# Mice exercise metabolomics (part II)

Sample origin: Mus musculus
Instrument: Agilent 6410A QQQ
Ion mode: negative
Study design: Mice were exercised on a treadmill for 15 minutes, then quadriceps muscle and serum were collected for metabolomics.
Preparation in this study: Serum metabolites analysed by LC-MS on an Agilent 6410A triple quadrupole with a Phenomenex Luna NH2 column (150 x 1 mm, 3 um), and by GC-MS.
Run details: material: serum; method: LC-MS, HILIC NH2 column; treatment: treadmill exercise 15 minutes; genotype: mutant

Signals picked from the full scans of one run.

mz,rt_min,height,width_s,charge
334.309,1.61,1.1e3,7,-
708.644,1.61,1.1e3,6,1
386.820,1.61,9.8e2,13,-
562.524,1.61,9.6e2,7,-
665.528,1.61,9.1e2,7,-
706.634,1.63,3.5e3,7,1
622.541,1.63,2.8e3,8,-
235.181,1.63,1.8e3,11,-
388.820,1.63,1.1e3,17,-
209.069,1.63,9.6e2,12,-
445.363,1.63,9.2e2,9,-
350.307,1.64,3.6e3,7,1
461.297,1.64,1.9e3,7,-
388.298,1.64,1.4e3,8,-
271.086,1.64,1.2e3,13,-
427.357,1.64,8.4e2,7,-
410.328,1.66,2.8e3,7,1
352.321,1.66,2.0e3,8,1
415.310,1.66,1.8e3,6,1
386.294,1.66,1.0e3,7,-
239.060,1.66,9.8e2,7,-
395.279,1.66,8.1e2,7,-
900.508,1.68,2.0e3,17,1
839.535,1.68,1.8e3,15,-
352.324,1.68,1.7e3,9,1
901.510,1.68,9.0e2,9,1
855.979,1.68,8.1e2,36,-
878.592,1.69,3.9e3,5,1
824.557,1.69,3.0e3,5,-
847.610,1.69,2.5e3,6,-
898.495,1.69,2.0e3,31,-
828.560,1.69,1.8e3,29,1
473.221,1.69,1.7e3,6,-
805.568,1.69,1.6e3,6,-
830.574,1.69,1.2e3,8,1
404.295,1.69,1.1e3,6,-
803.556,1.69,9.7e2,5,-
886.548,1.69,8.2e2,19,-
807.574,1.69,8.1e2,8,-
445.191,1.71,3.7e3,5,-
814.543,1.71,2.9e3,7,1
812.525,1.71,1.6e3,9,-
788.540,1.71,1.6e3,5,-
421.146,1.71,1.4e3,4,-
742.523,1.71,1.2e3,8,-
855.569,1.71,1.1e3,8,-
745.490,1.71,9.6e2,16,-
770.538,1.73,1.6e3,8,-
628.332,1.74,3.1e3,11,1
193.056,1.74,2.5e3,48,-
580.346,1.74,1.8e3,10,-
854.555,1.74,1.2e3,8,-
271.091,1.74,1.0e3,8,-
607.380,1.74,8.2e2,16,-
602.308,1.76,3.8e3,12,1
626.349,1.76,3.1e3,13,1
558.332,1.76,2.7e3,10,1
582.371,1.76,2.7e3,12,-
532.300,1.76,2.3e3,11,-
584.359,1.76,1.9e3,10,-
578.329,1.76,1.4e3,16,-
737.536,1.76,1.2e3,21,-
661.372,1.76,1.1e3,9,-
233.005,1.76,9.9e2,6,-
543.285,1.76,8.1e2,5,-
176.047,1.78,2.7e3,33,-
480.308,1.78,1.4e3,11,-
763.560,1.78,1.3e3,5,-
747.499,1.78,1.0e3,12,-
663.359,1.78,8.7e2,11,-
486.253,1.79,1.2e3,10,-
388.134,1.79,1.1e3,5,-
517.267,1.79,1.1e3,10,-
501.268,1.79,1.0e3,16,-
502.255,1.79,9.3e2,7,-
458.233,1.79,9.1e2,6,-
275.108,1.79,8.4e2,14,-
345.092,1.81,1.9e3,7,-
635.358,1.81,1.2e3,19,-
334.151,1.81,1.1e3,6,-
347.097,1.81,8.4e2,5,-
134.897,1.83,2.8e3,8,-
195.812,1.83,2.5e3,11,-
529.291,1.83,1.2e3,12,-
331.112,1.83,1.1e3,9,-
489.288,1.83,1.0e3,18,-
447.266,1.83,9.7e2,6,-
449.286,1.83,8.4e2,12,-
141.019,1.84,3.4e3,14,-
208.936,1.84,2.9e3,6,-
197.809,1.84,2.6e3,13,-
433.293,1.84,1.8e3,15,-
199.806,1.84,1.6e3,9,-
519.268,1.84,9.6e2,8,-
577.339,1.84,9.2e2,25,-
276.051,1.84,8.7e2,7,-
176.985,1.84,8.3e2,9,-
470.258,1.86,1.1e3,19,-
449.291,1.86,9.8e2,14,-
420.284,1.86,8.2e2,11,-
